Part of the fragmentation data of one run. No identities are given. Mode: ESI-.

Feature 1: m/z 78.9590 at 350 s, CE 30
78.9591 100% | 78.9191 2% | 79.0176 1%

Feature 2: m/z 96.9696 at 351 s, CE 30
78.9591 100% | 96.9697 62%

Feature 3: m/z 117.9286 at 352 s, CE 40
117.9288 100% | 90.0098 39% | 100.9259 19% | 74.0250 11% | 66.0099 11%

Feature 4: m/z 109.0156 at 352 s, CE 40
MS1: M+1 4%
109.0157 100% | 66.0099 6% | 84.1446 6%

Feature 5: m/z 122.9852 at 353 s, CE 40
122.9855 100% | 78.9592 28%

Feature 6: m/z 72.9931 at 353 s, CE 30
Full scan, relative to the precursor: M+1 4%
73.0296 100% | 72.9933 51%

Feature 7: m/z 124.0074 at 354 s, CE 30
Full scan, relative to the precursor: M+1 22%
124.0075 100% | 79.9573 31% | 113.8575 5% | 65.9395 4%

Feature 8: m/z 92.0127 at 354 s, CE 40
66.0099 100% | 65.0148 78%

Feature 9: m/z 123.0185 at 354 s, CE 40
78.9592 100% | 123.0190 35% | 79.9576 7%

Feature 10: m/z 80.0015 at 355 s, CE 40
80.0017 100% | 62.5106 3% | 72.5600 2%

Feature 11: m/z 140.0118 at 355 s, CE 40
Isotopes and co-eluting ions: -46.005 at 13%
78.9591 100% | 140.0121 8% | 59.0140 6%

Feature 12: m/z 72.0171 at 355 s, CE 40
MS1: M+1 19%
72.0175 100%

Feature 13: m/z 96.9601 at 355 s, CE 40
96.9602 100% | 78.9591 74% | 79.9575 3%

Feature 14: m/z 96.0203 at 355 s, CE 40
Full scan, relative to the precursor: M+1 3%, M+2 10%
96.0205 100% | 78.9592 30% | 59.9179 3% | 77.9696 3%

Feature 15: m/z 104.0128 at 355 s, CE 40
104.0129 100% | 74.0252 6% | 73.1932 6% | 89.2438 6% | 63.5937 5% | 62.9183 5%

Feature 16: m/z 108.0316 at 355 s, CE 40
108.0319 100% | 66.0100 70% | 52.9994 16%

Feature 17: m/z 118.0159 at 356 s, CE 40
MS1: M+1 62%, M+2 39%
118.0159 100% | 100.9260 32% | 90.0099 31% | 74.0248 17% | 66.0097 11% | 106.9867 4% | 80.9987 4%

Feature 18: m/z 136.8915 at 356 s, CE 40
136.8918 100% | 99.9258 4% | 78.9590 3% | 93.0344 2% | 93.0457 2%

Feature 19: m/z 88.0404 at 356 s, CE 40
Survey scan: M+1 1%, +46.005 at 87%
88.0405 100% | 57.9813 3%

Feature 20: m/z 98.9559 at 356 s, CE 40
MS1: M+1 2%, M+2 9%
98.9561 100% | 81.9533 2% | 71.0138 2%

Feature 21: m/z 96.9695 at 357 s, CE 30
78.9590 100% | 79.9574 52%

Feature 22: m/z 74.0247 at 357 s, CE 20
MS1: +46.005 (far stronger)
74.0249 100% | 57.0063 3%

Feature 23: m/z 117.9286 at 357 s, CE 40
117.9286 100% | 90.0098 36% | 100.9260 24% | 74.0249 8% | 66.0098 8% | 70.9532 4%

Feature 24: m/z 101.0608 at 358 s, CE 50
101.0609 100% | 100.9463 78% | 100.9605 69% | 100.9340 61% | 100.9265 22% | 100.9679 21%

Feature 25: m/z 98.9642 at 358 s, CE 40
98.9645 100% | 81.9533 14%

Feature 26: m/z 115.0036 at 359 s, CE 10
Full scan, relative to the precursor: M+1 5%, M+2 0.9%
71.0139 100% | 115.0038 50%

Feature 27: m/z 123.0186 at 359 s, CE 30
79.9576 100% | 94.0303 41% | 112.0716 30% | 59.0844 28%

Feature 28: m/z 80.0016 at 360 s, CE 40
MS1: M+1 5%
80.0016 100% | 56.0602 3%

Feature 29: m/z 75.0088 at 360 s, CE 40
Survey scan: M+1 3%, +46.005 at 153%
75.0088 100% | 60.7723 13%

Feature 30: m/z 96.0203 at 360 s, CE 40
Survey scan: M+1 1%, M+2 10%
96.0204 100% | 78.9588 16% | 79.9573 8%

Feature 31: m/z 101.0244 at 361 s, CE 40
101.0246 100% | 55.0191 84%

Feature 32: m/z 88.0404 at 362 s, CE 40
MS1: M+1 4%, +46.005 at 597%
88.0404 100%

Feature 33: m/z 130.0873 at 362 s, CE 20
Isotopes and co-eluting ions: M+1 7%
130.0874 100% | 86.0330 3%

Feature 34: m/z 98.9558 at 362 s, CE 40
98.9563 100% | 71.0141 3%

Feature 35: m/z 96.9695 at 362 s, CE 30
78.9590 100% | 79.9574 16%

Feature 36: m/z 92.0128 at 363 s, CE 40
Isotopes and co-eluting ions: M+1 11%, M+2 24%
66.0098 100% | 65.0147 56% | 50.0039 19%

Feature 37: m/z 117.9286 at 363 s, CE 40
117.9289 100% | 90.0100 34% | 100.9260 24% | 74.0250 7% | 66.0102 5% | 115.0779 4% | 81.9938 4%

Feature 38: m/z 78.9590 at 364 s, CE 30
78.9591 100% | 54.0832 1%

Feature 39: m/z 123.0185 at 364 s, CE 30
79.9576 100% | 98.9303 62% | 73.0814 52% | 59.0382 50% | 113.0824 45%

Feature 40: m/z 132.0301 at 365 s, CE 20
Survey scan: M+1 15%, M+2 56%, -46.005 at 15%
115.0038 100% | 71.0139 26% | 132.0308 9% | 88.0405 8% | 72.9934 6% | 89.0247 5% | 87.0086 2%

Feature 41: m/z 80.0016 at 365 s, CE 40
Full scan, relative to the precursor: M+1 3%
80.0017 100% | 51.8147 3%

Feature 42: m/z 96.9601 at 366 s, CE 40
96.9602 100% | 78.9591 52% | 79.9575 2%

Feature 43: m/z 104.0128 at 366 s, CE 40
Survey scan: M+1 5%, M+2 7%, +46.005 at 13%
104.0130 100% | 74.0248 6% | 78.5787 6% | 100.1535 6% | 94.1688 5%

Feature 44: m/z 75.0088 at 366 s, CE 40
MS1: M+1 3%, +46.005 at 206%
75.0088 100% | 61.9155 13%

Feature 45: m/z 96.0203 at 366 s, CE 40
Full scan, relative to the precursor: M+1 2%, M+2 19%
96.0205 100% | 78.9592 73% | 83.8740 10%

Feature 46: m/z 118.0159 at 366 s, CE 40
118.0160 100% | 100.9262 50% | 90.0100 34% | 74.0250 13% | 66.0099 10%

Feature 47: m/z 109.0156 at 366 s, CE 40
109.0157 100% | 66.0100 7% | 78.3119 6% | 92.6814 6% | 62.6277 5% | 63.6588 5% | 53.1805 5%

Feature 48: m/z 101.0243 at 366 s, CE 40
55.0191 100% | 101.0247 68%

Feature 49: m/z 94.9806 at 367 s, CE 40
76.9701 100% | 94.9809 93% | 79.9579 7%

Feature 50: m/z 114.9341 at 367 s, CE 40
71.0139 100% | 114.9342 38% | 97.9317 7%

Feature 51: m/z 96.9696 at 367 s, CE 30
78.9591 100% | 96.9697 65%

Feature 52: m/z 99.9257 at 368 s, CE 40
99.9258 100% | 62.8194 7% | 57.7066 7% | 50.2006 7%

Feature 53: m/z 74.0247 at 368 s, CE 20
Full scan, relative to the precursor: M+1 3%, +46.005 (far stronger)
74.0248 100% | 59.1333 3%

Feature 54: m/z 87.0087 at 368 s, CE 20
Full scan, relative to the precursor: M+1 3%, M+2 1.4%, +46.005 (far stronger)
87.0088 100% | 87.0448 6%

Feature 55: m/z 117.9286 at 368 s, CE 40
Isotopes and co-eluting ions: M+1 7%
117.9287 100% | 100.9259 22% | 90.0096 11% | 74.0248 3% | 66.0096 3% | 79.9561 1%

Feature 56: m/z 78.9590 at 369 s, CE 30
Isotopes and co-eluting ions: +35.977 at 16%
78.9591 100% | 79.0176 9% | 78.9190 8%

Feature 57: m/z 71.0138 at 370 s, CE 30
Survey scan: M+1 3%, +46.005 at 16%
71.0139 100% | 50.1912 5%

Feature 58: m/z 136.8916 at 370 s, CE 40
136.8919 100% | 99.9257 3% | 66.0099 2% | 93.0345 2% | 78.9591 2%

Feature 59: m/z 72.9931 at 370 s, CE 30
72.9934 100% | 54.5135 14%

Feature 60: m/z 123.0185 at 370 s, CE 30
79.9576 100% | 77.1821 25% | 103.9686 24%

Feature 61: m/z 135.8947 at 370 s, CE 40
135.8949 100% | 93.0207 29% | 66.0100 9% | 109.0157 6% | 68.0938 5%

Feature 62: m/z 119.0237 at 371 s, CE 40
76.9701 100% | 66.0098 60% | 101.9242 24% | 94.9809 19% | 92.0130 19% | 101.0064 19% | 100.9881 14% | 93.0208 12% | 60.9751 10%

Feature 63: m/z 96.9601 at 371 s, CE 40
96.9604 100% | 78.9591 99% | 79.9576 3%

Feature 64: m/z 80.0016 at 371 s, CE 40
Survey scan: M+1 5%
80.0016 100% | 79.9576 4%

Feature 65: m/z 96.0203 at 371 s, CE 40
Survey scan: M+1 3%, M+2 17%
96.0204 100% | 78.9593 64% | 67.6853 10% | 56.3017 10% | 67.1142 10%

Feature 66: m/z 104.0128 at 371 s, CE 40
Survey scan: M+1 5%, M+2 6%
104.0128 100% | 74.0250 7%

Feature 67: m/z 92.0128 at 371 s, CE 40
66.0101 100% | 65.0148 95% | 83.0352 22%

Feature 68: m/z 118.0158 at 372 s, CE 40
118.0159 100% | 100.9260 60% | 90.0098 31% | 66.0099 10% | 74.0246 8% | 81.9936 4%

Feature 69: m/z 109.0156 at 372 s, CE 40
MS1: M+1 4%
109.0157 100% | 66.0100 8% | 54.2374 6% | 76.8118 6% | 59.0103 6%

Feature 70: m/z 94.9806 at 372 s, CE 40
76.9700 100% | 94.9809 88%

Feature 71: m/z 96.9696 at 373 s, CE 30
78.9591 100% | 96.9698 71%

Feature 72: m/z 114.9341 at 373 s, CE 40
71.0139 100% | 114.9343 45% | 97.9316 11%

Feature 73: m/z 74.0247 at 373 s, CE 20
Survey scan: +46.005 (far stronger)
74.0249 100%

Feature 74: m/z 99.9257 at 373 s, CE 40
99.9259 100% | 98.3370 7% | 53.9055 7% | 82.7272 7% | 80.2868 6%

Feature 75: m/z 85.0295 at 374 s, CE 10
85.0044 100% | 84.9908 66% | 85.0295 51% | 84.9512 7%

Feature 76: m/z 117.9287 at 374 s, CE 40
117.9287 100% | 90.0098 23% | 100.9258 18% | 66.0099 6% | 86.0526 3%

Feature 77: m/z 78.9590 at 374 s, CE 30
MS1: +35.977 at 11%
78.9591 100% | 79.0177 7% | 78.9192 5%

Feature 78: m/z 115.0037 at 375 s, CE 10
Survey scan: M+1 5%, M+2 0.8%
71.0139 100% | 115.0039 50%

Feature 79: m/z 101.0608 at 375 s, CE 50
101.0610 100% | 57.0346 21%

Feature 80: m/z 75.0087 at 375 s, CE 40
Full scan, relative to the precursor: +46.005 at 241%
75.0088 100% | 70.0197 15%

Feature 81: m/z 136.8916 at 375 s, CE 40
136.8919 100% | 99.9263 3%

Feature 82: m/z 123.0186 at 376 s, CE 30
79.9577 100% | 107.8212 33%

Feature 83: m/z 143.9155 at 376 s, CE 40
99.9258 100% | 117.0210 18% | 143.9161 16% | 55.9018 5%

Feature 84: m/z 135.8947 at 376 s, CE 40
135.8949 100% | 93.0209 36% | 66.0099 19% | 109.0159 13% | 65.0150 8% | 67.0134 7%

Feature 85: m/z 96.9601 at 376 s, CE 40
96.9602 100% | 78.9591 37% | 79.9573 3%

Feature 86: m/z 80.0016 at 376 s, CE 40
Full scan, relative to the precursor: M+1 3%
80.0016 100% | 56.9371 3% | 73.6694 3%

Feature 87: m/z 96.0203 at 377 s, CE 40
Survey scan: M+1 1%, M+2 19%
96.0205 100% | 78.9593 36% | 92.8123 7%

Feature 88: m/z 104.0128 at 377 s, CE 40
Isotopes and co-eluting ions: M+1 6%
104.0130 100% | 64.7940 6% | 73.4036 5%

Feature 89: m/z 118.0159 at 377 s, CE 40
118.0159 100% | 100.9259 29% | 90.0099 29% | 74.0247 8% | 66.0097 6% | 64.0068 4%

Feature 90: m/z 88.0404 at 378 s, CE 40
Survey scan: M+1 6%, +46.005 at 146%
88.0404 100%

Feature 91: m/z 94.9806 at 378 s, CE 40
76.9700 100% | 94.9807 78%

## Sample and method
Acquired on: Thermo Orbitrap Exploris 120
Run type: pooled QC
Sample: chromatography: HILIC; Premier ZHILIC column (2.1 × 100 mm, 1.7 μm); material: Colon
Dataset: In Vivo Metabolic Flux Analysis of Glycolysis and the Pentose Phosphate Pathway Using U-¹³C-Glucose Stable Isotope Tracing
